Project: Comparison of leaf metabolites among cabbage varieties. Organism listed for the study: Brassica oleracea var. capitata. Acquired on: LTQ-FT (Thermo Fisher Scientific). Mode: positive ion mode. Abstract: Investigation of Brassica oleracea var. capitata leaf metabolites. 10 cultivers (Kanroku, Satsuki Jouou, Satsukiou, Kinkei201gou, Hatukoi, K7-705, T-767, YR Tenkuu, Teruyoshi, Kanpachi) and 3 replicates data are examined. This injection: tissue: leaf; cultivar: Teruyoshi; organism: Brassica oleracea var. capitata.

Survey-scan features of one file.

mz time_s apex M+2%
379.038 3046 1.1e5 -
376.043 3046 8.2e4 -
236.184 3049 1.3e5 -
380.032 3055 2.4e5 -
378.035 3062 7.8e5 -
589.483 3062 3.9e4 -
768.563 3064 1.5e5 12
308.000 3064 4.6e4 -
236.184 3071 1.4e5 -
308.000 3076 4.4e4 -
382.029 3078 3.9e4 -
376.038 3080 9.6e5 -
378.035 3080 8.6e5 -
540.612 3084 4.1e4 -
732.529 3086 9.0e4 -
732.562 3088 7.7e5 9
1464.121 3088 3.9e4 44
236.184 3090 1.2e5 -
308.000 3090 4.3e4 -
235.180 3095 6.4e5 -
381.035 3103 5.1e4 -
309.997 3103 3.9e4 -
377.041 3105 1.6e5 82
378.035 3108 9.0e5 30
643.588 3108 3.9e4 -
609.270 3112 5.2e4 -
1014.499 3114 4.3e4 -
236.184 3116 1.5e5 -
308.000 3116 4.2e4 -
999.558 3117 3.8e4 -
235.180 3119 7.2e5 -
796.594 3119 4.7e4 -
382.029 3119 4.0e4 -
391.284 3123 1.2e5 -
378.035 3124 8.7e5 -
377.041 3124 1.7e5 -
961.586 3126 3.9e4 -
1124.683 3128 7.1e5 -
1139.654 3130 1.5e5 -
236.184 3131 1.4e5 -
956.632 3133 1.1e5 20
236.184 3140 1.4e5 -
1123.680 3142 1.1e6 -
380.032 3142 2.3e5 -
308.000 3142 4.6e4 -
1123.753 3144 5.0e4 -
1140.657 3148 1.1e5 -
842.673 3149 1.7e5 15
379.038 3149 1.1e5 -
607.292 3163 5.0e5 9
607.266 3165 4.5e4 -
235.180 3166 6.0e5 -
794.578 3166 1.3e5 14
799.534 3168 5.7e4 -
615.499 3168 4.8e4 -
235.180 3173 6.2e5 -
1123.535 3173 3.9e4 -
379.038 3178 1.1e5 6
308.000 3181 4.0e4 -
235.165 3190 5.1e4 -
702.214 3191 4.3e4 -
726.360 3193 7.7e5 -
380.032 3193 2.1e5 -
1123.606 3193 1.3e5 -
1141.660 3193 4.7e4 -
235.180 3195 6.0e5 -
726.327 3195 8.6e4 10
816.657 3196 1.0e5 -
727.363 3200 2.8e5 -
235.180 3203 5.9e5 -
728.366 3205 6.1e4 -
495.114 3205 4.7e4 -
378.035 3207 7.2e5 -
377.041 3207 1.4e5 -
235.180 3209 5.9e5 -
308.000 3209 3.9e4 -
1124.610 3212 8.0e4 -
235.165 3222 5.9e4 -
378.035 3224 7.4e5 -
235.180 3224 6.0e5 -
1125.686 3226 2.7e5 -
377.041 3226 1.3e5 -
493.117 3226 3.8e4 -
380.032 3236 2.0e5 -
235.165 3236 6.0e4 -
379.038 3238 1.0e5 -
1124.721 3238 5.9e4 -
236.184 3241 1.3e5 -
236.184 3249 1.2e5 -
235.165 3249 5.5e4 -
235.180 3262 6.0e5 -
766.547 3263 1.3e5 -
771.502 3265 4.9e4 -
378.035 3278 6.6e5 -
377.041 3278 1.3e5 -
235.180 3280 5.8e5 -
380.032 3280 2.0e5 -
235.165 3290 4.2e4 -
378.035 3292 6.5e5 -
380.032 3297 1.9e5 -
